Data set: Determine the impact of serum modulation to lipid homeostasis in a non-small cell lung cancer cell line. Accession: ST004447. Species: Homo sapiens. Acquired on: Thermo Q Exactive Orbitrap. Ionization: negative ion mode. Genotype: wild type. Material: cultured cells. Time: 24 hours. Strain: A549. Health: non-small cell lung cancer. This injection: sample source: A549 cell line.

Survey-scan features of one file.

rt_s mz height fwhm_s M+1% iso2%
1282 831.824 4.9e4 5 - -
1282 949.227 4.7e4 13 - -
1282 630.099 5.0e4 17 - -
1283 873.715 1.5e5 17 58 46
1283 1119.223 4.9e4 4 - -
1283 553.521 4.5e4 8 - -
1283 849.123 4.7e4 5 - -
1284 510.498 8.4e4 43 - -
1284 1185.168 5.5e4 25 - -
1284 1052.234 4.6e4 20 - -
1285 890.749 7.4e4 4 - -
1285 884.729 6.6e4 4 - -
1285 327.180 4.9e4 25 - -
1285 248.960 4.5e4 7 - -
1286 842.703 5.5e4 3 - -
1286 832.669 2.2e5 8 69 57
1286 835.679 1.2e5 8 59 54
1287 712.700 2.8e5 5 42 61
1287 509.494 2.3e5 36 - -
1287 1049.191 1.2e5 156 - -
1287 711.630 1.1e5 5 52 74
1287 720.727 1.0e5 5 - -
1287 692.640 1.0e5 5 62 -
1287 715.643 7.4e4 5 - -
1287 727.684 5.7e4 4 - -
1287 753.127 4.5e4 6 - -
1287 688.626 2.4e5 5 37 62
1287 686.620 2.2e5 7 43 -
1287 716.714 1.4e5 5 61 79
1287 945.170 8.9e4 187 - -
1287 722.734 7.8e4 5 - -
1287 725.677 7.4e4 4 - -
1287 723.670 6.6e4 4 - -
1287 1121.155 5.4e4 106 - -
1287 721.663 5.0e4 3 - -
1287 719.657 4.6e4 4 - -
1289 571.533 4.9e4 19 - -
1289 923.211 5.5e4 13 - -
1290 801.813 9.1e4 10 56 -
1291 878.673 8.4e4 5 59 -
1292 922.167 5.2e4 44 - -
1293 1052.234 4.8e4 7 - -
1293 483.442 4.5e4 9 - -
1294 793.137 1.0e5 149 39 -
1294 733.563 6.8e4 6 - -
1294 219.845 6.0e4 132 - -
1294 1005.193 4.5e4 6 - -
1295 1177.219 9.1e4 159 66 -
1295 1050.195 5.4e4 94 - -
1295 858.153 4.8e4 12 - -
1295 1009.159 5.5e4 65 - -
1296 753.104 5.1e4 77 - -
1296 1119.222 4.7e4 7 - -
1296 750.144 4.5e4 18 - -
1296 1081.232 5.3e4 19 - -
1296 944.734 4.8e4 10 - -
1297 1194.280 4.7e4 28 - -
1297 861.713 4.7e4 5 - -
1298 860.194 4.9e4 7 - -
1298 567.537 7.0e4 61 - -
1299 817.118 6.2e4 97 - -
1299 661.145 5.2e4 26 - -
1299 945.737 7.8e4 16 - -
1299 1037.222 4.8e4 7 - -
1300 880.155 1.7e5 158 - -
1300 942.727 7.2e4 21 68 -
1300 881.132 6.2e4 112 - -
1301 696.657 6.0e4 4 - -
1301 947.744 6.9e4 20 77 76
1302 553.503 6.4e4 126 - -
1302 619.643 5.3e4 5 - -
1302 849.123 5.3e4 20 - -
1302 1055.208 5.3e4 24 - -
1303 946.740 6.0e4 21 - -
1304 740.683 4.4e4 8 - -
1304 825.175 5.4e4 26 - -
1305 887.731 1.6e5 17 58 30
1305 929.113 5.9e4 92 - -
1305 1185.238 5.6e4 31 - -
1305 1127.289 4.6e4 4 - -
1306 710.662 6.0e4 5 - -
1306 916.710 6.0e4 29 - -
1306 945.146 5.9e4 97 - -
1306 708.655 5.7e4 5 - -
1306 953.204 4.7e4 13 - -
1307 993.128 6.1e4 108 - -
1308 1014.180 4.8e4 22 - -
1308 687.111 1.0e5 149 - -
1308 973.209 5.5e4 15 - -
1308 1017.217 4.8e4 30 - -
1309 921.727 6.4e4 27 74 -
1309 524.513 5.8e4 35 - -
1309 869.181 4.6e4 15 - -
1310 753.128 5.0e4 15 - -
1310 810.198 4.4e4 17 - -
1311 923.734 5.9e4 23 - -
1311 299.866 5.6e4 120 - -
1312 523.510 1.5e5 56 - -
1312 919.720 7.5e4 27 67 -
1312 630.116 5.1e4 18 - -
1314 865.100 5.5e4 62 - -
1314 451.452 6.6e4 14 - -
1314 297.869 6.0e4 109 - -
1316 1178.221 5.4e4 36 - -
1316 543.096 4.4e4 14 - -
1316 953.203 5.5e4 15 - -
1316 761.162 4.6e4 10 - -
1317 874.212 5.9e4 96 - -
1318 1121.282 5.1e4 27 - -
1320 784.710 4.9e4 3 - -
1320 1119.222 5.4e4 18 - -
1321 843.861 5.7e4 7 - -
1321 599.147 5.0e4 30 - -
1321 865.718 4.9e4 5 - -
1322 579.574 4.4e4 22 - -
1323 856.688 1.4e5 8 61 49
1323 758.144 7.3e4 153 - -
1323 628.310 6.6e4 95 - -
1323 881.156 7.6e4 184 - -
1324 861.704 8.3e4 8 66 74
1324 922.167 4.8e4 11 - -
1324 630.307 6.2e4 72 - -
1324 722.672 5.6e4 4 - -
1324 726.685 5.1e4 4 - -
1324 943.197 4.4e4 16 - -
1325 734.144 7.4e4 213 - -
1325 724.678 4.5e4 3 - -
1327 537.526 1.6e5 38 38 -
1327 725.198 4.4e4 19 - -
1328 986.211 5.5e4 26 - -
1328 923.211 5.4e4 30 - -
1328 1037.222 4.5e4 23 - -
1328 489.131 4.4e4 11 - -
1329 658.338 6.3e4 116 - -
1329 261.892 5.0e4 37 - -
1329 789.212 4.5e4 10 - -
1330 1185.295 4.7e4 7 - -
1331 257.819 6.6e4 135 - -
1331 1114.241 4.4e4 11 - -
1332 656.341 6.6e4 129 - -
1332 750.144 4.4e4 17 - -
1332 645.133 4.6e4 13 - -
1332 599.564 4.4e4 15 - -
1333 671.124 8.2e4 188 - -
1334 255.822 6.6e4 132 - -
1334 461.100 4.7e4 12 - -
1334 606.116 4.6e4 59 - -
1335 661.690 4.9e4 4 - -
1336 768.714 7.1e4 8 - -
1336 783.145 5.0e4 18 - -
1338 983.229 4.8e4 48 - -
1338 847.158 4.6e4 29 - -
1340 1178.221 4.4e4 13 - -
1342 761.162 4.9e4 19 - -
1342 986.181 5.6e4 87 - -
1342 1005.194 5.3e4 21 - -
1342 719.132 4.8e4 10 - -
1343 694.130 7.6e4 209 - -
1344 1077.216 1.3e5 209 - -
1344 798.158 7.8e4 186 - -
1344 753.128 4.9e4 25 - -
1344 1045.720 5.7e4 79 - -
1344 595.569 4.6e4 21 - -
1345 757.141 2.6e5 228 - -
1345 817.141 6.7e4 147 - -
1346 565.098 1.1e5 148 - -
1348 889.189 5.9e4 54 - -
1348 869.181 5.0e4 10 - -
1348 1183.235 4.6e4 11 - -
1349 1180.261 5.7e4 120 - -
1349 630.116 5.5e4 45 - -
1350 630.307 5.9e4 18 - -
1351 551.542 1.1e5 62 40 -
1351 922.167 5.0e4 29 - -
1351 913.136 4.4e4 10 - -
1352 629.113 1.8e5 226 - -
1352 911.169 4.6e4 6 - -
1352 477.086 4.5e4 18 - -
1352 738.143 4.5e4 27 - -
1353 950.166 6.1e4 161 - -
1353 1009.158 5.1e4 10 - -
1355 825.175 5.4e4 27 - -
1355 1063.274 4.9e4 25 - -
1357 1014.180 5.3e4 34 - -
1357 889.189 4.5e4 8 - -
1358 607.110 7.2e4 160 - -
1358 986.182 5.4e4 14 - -
1358 1105.214 4.9e4 7 - -
1358 976.214 4.5e4 5 - -
1358 568.119 6.9e4 208 - -
1358 1145.245 6.2e4 109 - -
1358 810.198 5.4e4 45 - -
1359 564.105 6.8e4 147 - -
1359 1178.222 4.4e4 8 - -
1361 590.121 1.9e5 165 22 -
1361 1007.211 4.5e4 4 - -
1362 949.759 5.3e4 21 - -
1363 479.484 6.3e4 20 - -
1363 944.742 5.8e4 20 - -
1363 630.099 6.3e4 180 - -
